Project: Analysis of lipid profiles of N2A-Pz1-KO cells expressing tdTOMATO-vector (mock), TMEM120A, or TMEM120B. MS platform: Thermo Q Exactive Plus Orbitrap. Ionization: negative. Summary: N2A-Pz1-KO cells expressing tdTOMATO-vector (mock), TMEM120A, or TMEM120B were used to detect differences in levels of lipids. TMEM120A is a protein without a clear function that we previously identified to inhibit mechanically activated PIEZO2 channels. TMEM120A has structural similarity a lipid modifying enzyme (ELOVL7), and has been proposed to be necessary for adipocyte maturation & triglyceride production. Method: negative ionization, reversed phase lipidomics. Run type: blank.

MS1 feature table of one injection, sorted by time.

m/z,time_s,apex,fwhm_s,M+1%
395.9494,1196,1.8e4,12,-
314.0602,1196,1.7e4,9,-
405.2231,1197,1.8e4,9,-
239.1288,1198,5.1e4,3,-
484.9526,1198,2.1e4,6,-
418.3253,1198,2.0e4,31,-
405.9242,1198,1.9e4,20,-
201.0768,1198,1.8e4,33,-
243.1237,1198,1.8e4,18,-
694.9578,1198,1.7e4,10,-
253.1444,1198,2.4e4,11,-
241.1445,1199,2.5e4,47,-
347.8605,1199,2.3e4,36,-
227.0925,1199,2.1e4,21,-
313.1914,1199,2.0e4,12,-
286.2022,1199,2.0e4,9,-
425.2755,1199,2.0e4,15,-
348.1540,1199,1.8e4,5,-
344.1274,1199,1.7e4,15,-
633.0352,1199,1.8e4,11,-
530.2763,1199,1.7e4,4,-
498.1701,1200,2.7e4,11,-
370.0334,1200,2.3e4,127,-
411.3477,1200,2.1e4,6,-
227.1289,1200,2.0e4,18,-
368.3613,1200,1.9e4,9,-
214.1448,1200,1.8e4,11,-
233.0431,1200,1.8e4,14,-
286.9275,1200,2.2e4,4,-
470.0323,1200,2.1e4,11,-
239.0956,1201,5.3e4,12,-
265.0386,1201,1.9e4,6,-
372.9876,1201,4.2e4,8,-
269.0882,1201,2.3e4,20,-
457.9878,1202,2.2e4,24,-
213.0151,1202,2.1e4,16,-
537.1899,1202,1.8e4,6,-
400.9526,1202,5.0e4,24,-
321.2104,1202,1.8e4,13,-
433.2545,1202,1.7e4,4,-
285.2070,1202,1.7e4,5,-
504.2162,1202,1.7e4,3,-
695.0520,1203,2.0e4,23,-
209.0794,1203,1.8e4,6,-
202.9397,1204,2.9e4,28,-
389.2695,1204,2.5e4,53,-
422.2062,1204,2.1e4,14,-
201.1496,1204,2.0e4,19,-
433.0447,1204,1.9e4,10,-
665.3544,1204,1.8e4,8,-
475.0002,1204,1.8e4,6,-
273.0979,1204,1.7e4,6,-
243.1965,1204,1.7e4,6,-
257.2397,1205,7.9e4,12,-
475.0300,1205,2.2e4,12,-
493.8660,1205,2.2e4,21,-
422.9371,1205,2.1e4,21,-
239.1289,1205,6.7e4,13,-
583.2448,1205,2.5e4,21,-
365.2363,1205,2.4e4,23,-
235.9790,1205,2.3e4,8,-
307.0271,1205,2.1e4,47,-
623.5731,1205,1.8e4,9,-
257.1758,1205,1.8e4,10,-
259.1186,1206,1.9e4,14,-
253.1444,1206,2.5e4,11,-
300.9732,1207,2.3e4,49,-
314.0602,1207,1.9e4,20,-
449.9560,1207,2.1e4,13,-
320.8416,1207,2.0e4,22,-
382.1303,1208,2.4e4,35,-
405.2231,1208,2.0e4,7,-
343.9973,1208,1.9e4,17,-
257.0042,1208,1.9e4,5,-
257.1393,1208,1.8e4,8,-
233.0430,1208,1.7e4,3,-
341.2226,1208,2.5e4,40,-
287.0395,1208,2.1e4,9,-
455.9944,1208,2.1e4,27,-
426.8891,1209,2.2e4,10,-
633.0350,1209,1.8e4,4,-
317.8670,1209,1.7e4,7,-
244.9531,1209,3.5e4,36,-
482.2577,1209,2.3e4,9,-
243.0360,1209,2.1e4,12,-
214.1893,1209,1.9e4,8,-
283.1551,1209,1.8e4,10,-
239.9871,1210,2.6e4,19,-
384.9970,1210,2.4e4,22,-
651.0188,1210,2.1e4,16,-
430.9688,1210,1.9e4,13,-
203.9408,1210,1.7e4,4,-
626.8919,1210,1.7e4,9,-
512.0605,1210,2.3e4,21,-
405.1031,1210,2.1e4,108,-
788.9769,1210,2.1e4,29,-
539.5037,1210,2.1e4,7,-
253.1057,1210,2.0e4,19,-
470.0323,1210,2.0e4,7,-
426.0003,1211,2.1e4,5,-
733.9524,1211,1.8e4,5,-
266.9628,1212,2.4e4,26,-
264.1604,1212,2.0e4,12,-
432.9897,1213,3.0e4,40,-
418.3252,1213,2.4e4,6,-
283.9530,1213,5.8e4,212,-
625.9193,1213,1.8e4,8,-
467.3028,1213,1.8e4,11,-
348.0184,1213,1.8e4,7,-
284.0321,1214,2.2e4,31,-
448.2735,1214,4.0e4,120,-
209.0794,1215,2.0e4,30,-
369.3007,1215,1.9e4,40,-
433.0447,1215,1.8e4,7,-
421.2029,1215,7.4e4,196,-
432.0498,1215,2.0e4,16,-
425.9118,1215,1.8e4,5,-
363.9849,1215,1.7e4,4,-
239.0955,1216,5.4e4,9,-
245.1029,1216,1.9e4,4,-
708.8956,1216,1.9e4,5,-
265.0386,1216,2.4e4,19,-
262.8830,1216,1.9e4,5,-
239.1288,1217,6.0e4,5,-
430.9461,1217,2.9e4,42,-
322.8387,1217,2.0e4,5,-
571.9902,1217,2.3e4,12,-
611.2767,1217,1.8e4,16,-
383.0125,1218,2.8e4,54,-
253.1445,1218,2.6e4,14,-
400.2548,1218,2.5e4,66,-
235.9791,1218,2.3e4,8,-
294.9501,1218,2.2e4,14,-
213.0150,1218,1.9e4,13,-
206.9423,1218,1.9e4,5,-
313.0610,1218,2.0e4,20,-
348.1541,1218,1.8e4,5,-
323.2202,1219,3.3e4,4,-
531.4686,1219,2.9e4,78,-
595.5414,1219,2.1e4,25,-
227.0925,1219,1.8e4,11,-
449.9560,1219,2.4e4,50,-
219.8553,1219,2.1e4,5,-
633.0352,1219,2.0e4,7,-
285.9500,1220,2.6e4,17,-
217.1081,1220,2.0e4,4,-
341.2694,1220,2.0e4,21,-
619.9229,1220,3.9e4,30,-
536.9933,1220,3.3e4,120,-
649.9530,1220,1.8e4,7,-
469.2027,1221,2.3e4,17,-
416.0217,1221,2.2e4,48,-
387.0037,1221,2.1e4,19,-
310.9719,1221,1.7e4,10,-
239.0956,1221,5.3e4,12,-
201.1496,1221,2.3e4,44,-
470.0323,1221,2.3e4,10,-
320.8415,1221,1.8e4,7,-
675.0648,1222,2.5e4,95,-
254.2206,1222,2.1e4,50,-
378.9944,1222,1.9e4,7,-
328.9785,1223,1.9e4,9,-
208.0112,1223,1.9e4,6,-
426.8890,1223,2.0e4,5,-
787.9254,1223,1.9e4,22,-
651.9845,1223,1.8e4,5,-
286.2022,1223,1.8e4,3,-
422.2063,1224,2.1e4,7,-
229.1808,1224,2.0e4,25,-
234.1580,1224,1.8e4,5,-
426.0004,1224,2.4e4,13,-
467.3027,1224,2.1e4,7,-
273.1343,1224,2.0e4,12,-
316.0597,1224,1.9e4,23,-
322.8386,1224,1.8e4,3,-
239.1289,1225,6.1e4,10,-
223.1339,1225,2.3e4,35,-
293.9818,1225,2.2e4,16,-
412.3430,1225,2.0e4,9,-
383.0125,1226,2.0e4,6,-
264.1605,1226,1.9e4,5,-
313.2383,1226,2.8e4,104,-
269.0882,1226,1.8e4,14,-
344.1274,1226,1.8e4,17,-
444.9727,1227,2.8e4,80,-
344.8859,1227,2.4e4,46,-
341.1286,1227,2.3e4,24,-
369.3008,1227,2.2e4,21,-
539.5038,1227,1.9e4,8,-
243.0361,1227,1.9e4,7,-
425.9116,1227,1.8e4,6,-
257.9473,1228,2.2e4,10,-
293.0284,1228,2.2e4,10,-
285.0830,1228,2.1e4,32,-
493.8660,1228,1.9e4,7,-
633.0353,1228,1.7e4,5,-
455.9945,1228,2.3e4,6,-
289.0134,1228,2.1e4,101,-
733.9521,1228,1.9e4,9,-
537.0157,1228,1.8e4,4,-
457.9878,1228,1.8e4,10,-
343.9974,1229,2.1e4,9,-
623.5733,1229,2.4e4,17,-
475.0301,1229,2.1e4,28,-
238.9880,1229,2.0e4,9,-
210.0383,1229,1.9e4,9,-
348.0184,1229,1.9e4,14,-
489.9871,1230,1.9e4,12,-
285.9501,1230,1.8e4,9,-
397.3321,1230,2.3e4,49,-
243.1965,1230,2.2e4,4,-
706.9234,1230,1.9e4,5,-
384.9970,1231,2.5e4,65,-
422.9900,1231,1.8e4,6,-
264.0301,1231,1.8e4,20,-
239.1288,1231,5.6e4,7,-
303.9724,1231,2.1e4,13,-
317.0531,1231,2.0e4,5,-
400.2548,1231,2.0e4,6,-
511.9715,1231,1.9e4,13,-
313.0783,1232,2.6e4,179,-
382.1303,1232,2.0e4,29,-
391.0038,1232,2.0e4,17,-
418.3253,1232,1.9e4,12,-
212.9884,1232,1.7e4,5,-
481.2544,1232,6.9e4,254,-
227.0925,1232,2.1e4,23,-
341.1086,1232,2.1e4,52,-
206.9423,1232,2.0e4,13,-
389.2695,1232,2.0e4,23,-
265.9626,1232,1.9e4,17,-
227.1289,1232,1.9e4,5,-
695.0520,1232,1.9e4,42,-
450.2446,1233,3.6e4,108,-
633.0352,1233,2.1e4,24,-
368.3612,1233,1.9e4,13,-
322.8386,1233,1.7e4,3,-
239.0673,1233,2.0e4,4,-
208.0112,1233,1.8e4,4,-
256.9341,1234,3.0e4,42,-
512.9490,1234,2.1e4,24,-
299.1489,1234,2.0e4,26,-
373.9915,1234,1.7e4,18,-
470.0323,1234,2.7e4,72,-
310.9720,1234,1.9e4,10,-
529.0373,1235,2.3e4,43,-
595.5413,1235,2.1e4,11,-
482.2577,1235,2.0e4,35,-
489.9872,1235,1.7e4,6,-
231.1237,1235,1.9e4,5,-
611.2765,1235,1.9e4,8,-
257.1758,1235,1.9e4,19,-
235.0403,1236,2.0e4,7,-
259.1186,1236,1.8e4,8,-
422.2133,1236,3.3e4,35,-
248.0800,1236,2.3e4,9,-
253.1445,1237,3.3e4,11,-
426.8890,1237,1.9e4,6,-
239.1289,1237,5.6e4,8,-
450.9335,1237,3.0e4,216,-
625.9186,1237,1.9e4,20,-
379.1558,1238,4.8e4,265,-
229.1080,1238,1.9e4,10,-
425.3634,1238,1.8e4,9,-
239.9871,1238,1.8e4,6,-
503.2055,1238,2.5e4,61,-
304.9712,1238,2.4e4,101,-
285.0830,1238,2.1e4,15,-
281.9819,1238,1.8e4,6,-
573.0729,1238,1.7e4,7,-
257.0513,1239,3.1e4,44,-
484.9527,1239,2.2e4,20,-
341.1285,1239,1.9e4,9,-
466.8471,1239,1.8e4,6,-
345.0843,1240,4.9e4,48,-
320.9015,1240,1.9e4,10,-
235.9736,1240,1.8e4,4,-
425.2755,1241,2.5e4,56,-
467.3027,1241,2.5e4,9,-
309.2045,1241,2.4e4,20,-
498.1702,1241,1.9e4,21,-
512.0604,1241,1.7e4,15,-
378.9942,1241,2.0e4,8,-
210.0383,1241,1.9e4,10,-
623.5732,1241,1.9e4,12,-
243.1964,1241,1.8e4,21,-
569.0158,1242,3.4e4,58,-
279.1271,1242,1.9e4,5,-
493.8660,1242,1.8e4,17,-
257.2398,1242,8.0e4,19,-
275.0537,1242,1.7e4,4,-
708.8959,1243,1.9e4,7,-
410.9814,1243,1.9e4,5,-
238.9688,1243,1.9e4,33,-
316.0594,1243,1.8e4,11,-
512.9489,1243,2.4e4,13,-
706.9222,1243,1.8e4,3,-
426.8890,1243,1.8e4,6,-
343.9974,1244,2.1e4,6,-
341.2694,1244,2.0e4,34,-
343.1759,1244,2.0e4,6,-
239.1288,1244,6.8e4,2,-
382.1303,1244,2.0e4,6,-
227.1289,1244,1.9e4,12,-
267.0848,1244,1.8e4,5,-
317.8671,1244,1.8e4,6,-
208.0112,1245,2.0e4,4,-
258.9311,1245,1.9e4,42,-
238.9880,1245,1.9e4,6,-
434.8647,1245,1.9e4,9,-
239.0955,1245,4.9e4,6,-
373.9914,1245,2.3e4,6,-
235.0403,1245,2.1e4,8,-
264.1604,1245,1.9e4,28,-
267.1601,1245,1.8e4,4,-
645.2605,1246,2.2e4,9,-
253.1057,1246,2.1e4,54,-
263.9496,1246,1.8e4,52,-
266.9628,1246,2.1e4,15,-
239.9871,1246,2.1e4,16,-
429.8768,1246,1.9e4,8,-
322.8386,1246,1.9e4,6,-
487.9270,1246,1.7e4,7,-
241.1445,1247,2.7e4,4,-
425.3633,1247,2.6e4,24,-
556.9811,1247,1.9e4,5,-
225.1860,1247,1.9e4,5,-
257.2397,1247,7.7e4,11,-
423.2256,1247,3.0e4,112,-
312.2987,1247,2.4e4,23,-
238.9944,1247,2.2e4,17,-
342.0020,1247,1.7e4,8,-
239.1288,1248,5.5e4,3,-
407.0596,1248,2.4e4,70,-
511.9714,1248,2.1e4,11,-
457.9877,1248,2.1e4,12,-
429.1538,1248,3.3e4,22,-
255.1966,1248,2.2e4,30,-
287.0396,1248,2.1e4,10,-
210.0383,1249,2.2e4,20,-
229.1808,1249,1.8e4,13,-
402.9903,1249,1.8e4,6,-
279.1271,1249,1.7e4,12,-
253.1445,1250,2.4e4,14,-
503.2055,1250,2.2e4,33,-
450.0089,1250,1.9e4,15,-
236.9467,1250,1.8e4,8,-
391.0038,1251,1.9e4,27,-
314.9783,1251,1.8e4,10,-
651.0188,1251,1.7e4,12,-
341.1286,1251,1.7e4,4,-
239.1287,1251,5.6e4,3,-
344.0869,1251,3.3e4,18,-
498.9694,1251,2.8e4,57,-
418.3252,1251,2.4e4,15,-
307.0271,1251,2.2e4,14,-
257.0042,1251,1.9e4,8,-
671.0058,1251,1.8e4,5,-
202.9398,1252,3.6e4,21,-
285.9500,1252,2.4e4,11,-
373.9914,1252,1.9e4,20,-
344.1274,1252,1.9e4,22,-
287.1497,1252,1.7e4,11,-
395.1944,1253,3.5e4,64,-
595.5414,1253,2.2e4,10,-
422.2062,1253,2.0e4,19,-
303.9724,1253,1.8e4,12,-
382.1303,1253,2.1e4,15,-
369.3007,1253,2.1e4,4,-
310.9719,1253,2.0e4,7,-
343.9974,1253,1.9e4,7,-
238.9879,1253,1.8e4,8,-
708.8957,1253,1.7e4,7,-
368.3612,1253,1.7e4,6,-
239.0954,1254,4.9e4,7,-
233.0431,1254,2.1e4,36,-
489.9871,1254,1.7e4,6,-
365.2363,1254,1.8e4,15,-
651.9847,1254,1.7e4,5,-
392.9750,1255,5.2e4,205,-
705.9214,1255,4.7e4,135,-
293.9818,1255,1.8e4,22,-
257.2396,1255,6.7e4,3,-
285.2070,1255,1.8e4,4,-
397.1583,1255,1.8e4,11,-
200.9400,1255,1.7e4,6,-
279.1634,1256,2.7e4,33,-
320.9015,1256,2.0e4,10,-
239.1288,1256,5.7e4,6,-
269.0881,1256,2.8e4,24,-
644.9596,1256,2.5e4,53,-
410.9813,1256,2.0e4,4,-
348.0184,1256,2.0e4,44,-
325.0165,1257,1.7e4,12,-
239.0954,1258,4.7e4,4,-
403.0002,1258,2.9e4,31,-
573.0729,1258,2.5e4,3,-
708.8958,1258,1.8e4,17,-
455.9944,1258,2.3e4,30,-
706.9228,1258,2.1e4,10,-
